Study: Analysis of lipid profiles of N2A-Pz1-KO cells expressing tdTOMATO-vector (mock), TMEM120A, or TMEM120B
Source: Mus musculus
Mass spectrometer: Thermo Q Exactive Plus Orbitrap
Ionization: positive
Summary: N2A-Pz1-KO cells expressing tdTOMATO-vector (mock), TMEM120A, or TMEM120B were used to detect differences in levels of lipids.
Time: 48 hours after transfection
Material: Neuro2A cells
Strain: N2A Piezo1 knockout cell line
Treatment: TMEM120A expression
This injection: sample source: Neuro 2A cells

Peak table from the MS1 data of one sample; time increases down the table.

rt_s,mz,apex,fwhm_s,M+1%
576,352.261,2.0e5,10,-
576,521.974,1.2e5,7,-
576,486.296,9.8e4,4,-
577,580.407,5.1e5,13,-
577,668.449,4.7e5,14,44
577,549.314,1.8e5,8,-
577,337.313,1.4e5,10,-
577,1054.687,1.3e5,4,-
577,1050.658,1.0e5,8,-
577,532.406,9.5e4,17,-
577,638.295,9.4e4,11,-
577,690.431,8.9e4,16,-
577,666.433,5.8e5,14,36
577,319.284,3.3e5,10,28
577,547.346,1.4e5,13,-
577,658.277,9.5e4,8,-
577,1073.731,8.5e4,9,-
578,1066.687,8.5e5,8,29
578,1025.655,3.6e5,16,-
578,483.408,2.6e5,16,-
578,306.300,2.2e5,23,-
578,623.474,2.2e5,11,53
578,494.360,1.8e5,12,-
578,1048.640,1.5e5,15,-
578,514.323,1.2e5,9,-
578,304.256,1.2e5,10,-
578,761.580,1.2e5,11,-
578,1071.637,9.8e4,18,-
578,783.986,9.4e4,8,-
578,793.006,9.4e4,5,-
578,531.405,5.5e5,13,-
578,805.010,2.9e5,4,103
578,581.411,1.2e5,15,-
578,533.339,8.5e4,6,-
579,552.329,6.0e5,14,-
579,320.279,2.9e5,13,-
579,522.736,1.3e5,8,-
579,665.485,1.0e5,14,-
579,354.258,8.7e4,14,-
579,478.329,8.6e4,6,-
579,698.459,2.2e5,8,-
579,544.838,1.9e5,3,-
579,1072.728,1.5e5,7,-
579,549.815,1.3e5,5,-
579,756.464,1.1e5,22,-
579,620.323,9.8e4,11,-
579,460.326,8.6e4,10,-
580,482.404,8.3e5,15,-
580,626.339,2.5e5,13,-
580,609.459,2.2e5,12,-
581,560.310,7.9e5,15,37
581,464.292,7.2e5,12,-
581,303.252,6.3e5,11,-
581,343.211,1.2e5,10,-
581,385.153,9.9e4,9,-
581,450.276,6.8e5,11,31
581,1047.637,2.5e5,11,-
581,691.313,1.1e5,7,-
581,408.229,1.1e5,9,-
581,439.425,1.1e5,13,-
581,532.336,1.0e5,9,-
581,629.314,8.6e4,11,-
582,492.308,6.8e5,15,35
582,672.524,3.9e5,16,40
582,325.234,2.7e5,11,-
582,681.360,2.4e5,12,43
582,553.332,1.5e5,13,-
582,363.171,3.3e5,10,31
582,464.358,1.4e5,15,-
582,699.370,1.2e5,12,-
582,353.324,8.7e4,13,-
583,638.402,2.7e5,10,45
583,735.407,1.6e5,11,54
583,362.362,1.3e5,8,-
583,320.242,1.1e5,18,-
583,596.370,1.1e5,7,-
583,335.257,9.0e4,7,-
583,436.261,8.6e4,11,-
583,438.378,6.8e5,17,-
583,320.315,1.5e5,9,-
583,457.311,1.1e5,3,-
584,1069.716,1.0e5,6,-
584,983.608,6.6e5,8,58
584,316.177,2.3e5,12,-
584,1005.590,1.8e5,9,-
584,688.415,1.6e5,17,-
584,1008.699,1.0e5,11,74
584,610.407,9.8e4,6,-
584,521.977,9.7e4,9,-
584,321.205,9.3e4,11,-
585,770.480,5.3e5,24,-
585,640.417,4.0e5,10,39
585,518.264,1.7e5,15,-
585,711.504,1.3e5,2,-
585,648.422,1.1e5,8,-
585,660.384,9.7e4,10,-
585,580.540,8.5e4,11,-
585,628.498,5.2e5,17,38
585,352.320,2.9e5,15,-
585,692.448,2.6e5,8,45
585,636.422,1.5e5,20,-
585,1002.614,9.9e4,6,78
586,587.355,4.8e5,10,38
586,981.590,4.7e5,12,58
586,526.365,1.3e5,15,-
586,324.216,8.7e4,11,-
586,462.297,4.2e5,10,-
586,567.412,3.0e5,7,27
586,581.428,2.7e5,12,35
586,508.303,1.9e5,12,29
586,1003.572,1.4e5,13,52
586,534.227,1.2e5,12,-
586,792.462,1.2e5,20,-
586,337.156,1.1e5,8,-
586,1006.593,1.1e5,11,-
586,689.491,1.0e5,6,-
586,304.284,8.7e4,9,-
587,315.174,7.8e5,12,-
587,486.345,1.1e5,11,-
587,660.422,1.1e5,14,-
587,439.382,1.8e5,16,-
587,360.232,8.6e4,7,-
588,650.438,5.9e5,16,36
588,456.308,4.1e5,15,-
588,439.281,4.1e5,17,24
588,1026.692,1.2e5,5,-
588,308.258,9.7e4,9,-
588,443.333,8.5e4,13,-
588,1003.707,7.9e5,6,55
588,662.438,1.5e5,11,-
588,596.300,8.4e4,8,-
589,346.258,5.4e5,25,-
589,961.660,3.5e5,6,54
589,771.483,2.4e5,23,-
589,463.300,1.5e5,9,-
589,395.356,1.2e5,13,-
589,508.356,1.2e5,11,-
589,540.413,8.9e4,4,-
589,694.464,5.9e5,14,43
589,512.334,2.9e5,14,27
589,983.641,2.8e5,7,51
589,963.712,2.4e5,5,55
589,1025.688,1.4e5,6,-
589,539.334,1.3e5,15,-
589,311.257,1.2e5,4,-
589,595.356,8.9e4,12,-
590,422.274,2.9e5,14,-
590,717.450,9.6e4,4,-
590,586.345,9.5e4,12,-
590,554.323,6.5e5,10,37
590,520.316,2.0e5,9,-
590,573.536,1.8e5,10,40
590,347.262,1.1e5,23,-
590,464.430,9.7e4,12,-
591,394.352,5.1e5,15,-
591,594.352,2.5e5,13,-
591,645.465,1.4e5,8,-
591,667.478,9.2e4,8,77
591,584.472,4.7e5,17,-
591,532.337,2.3e5,8,28
591,676.415,2.1e5,11,36
591,622.407,1.2e5,5,-
592,506.348,2.4e5,12,-
592,452.373,1.0e5,15,-
592,530.533,5.5e5,12,21
593,311.258,2.3e5,10,21
593,716.446,1.5e5,11,-
593,623.452,1.3e5,5,81
593,347.298,1.0e5,12,-
594,438.297,8.1e5,12,-
594,363.310,2.4e5,11,28
594,1010.627,9.3e4,9,-
595,385.292,4.0e5,11,28
595,358.310,1.7e5,9,35
595,554.175,1.2e5,10,-
595,552.305,4.9e5,14,30
595,374.362,3.8e5,14,-
595,779.433,8.6e4,10,-
596,540.446,4.8e5,17,33
596,380.336,2.5e5,11,30
596,439.301,1.8e5,12,-
596,1009.624,1.5e5,7,-
596,377.326,8.8e4,15,-
596,399.307,8.7e4,5,-
596,309.239,7.9e5,12,20
596,506.360,1.8e5,13,37
596,585.476,1.7e5,16,-
596,461.263,8.6e4,18,-
597,332.315,3.1e5,12,-
597,525.275,8.6e4,22,-
597,346.295,4.3e5,13,-
597,462.295,4.1e5,12,-
598,321.239,1.3e5,23,-
598,536.332,9.0e4,10,-
598,401.373,1.9e5,9,25
599,351.250,5.8e5,15,20
599,329.268,5.4e5,15,24
599,514.350,4.3e5,12,28
599,756.501,1.0e5,19,-
599,365.304,9.6e4,18,-
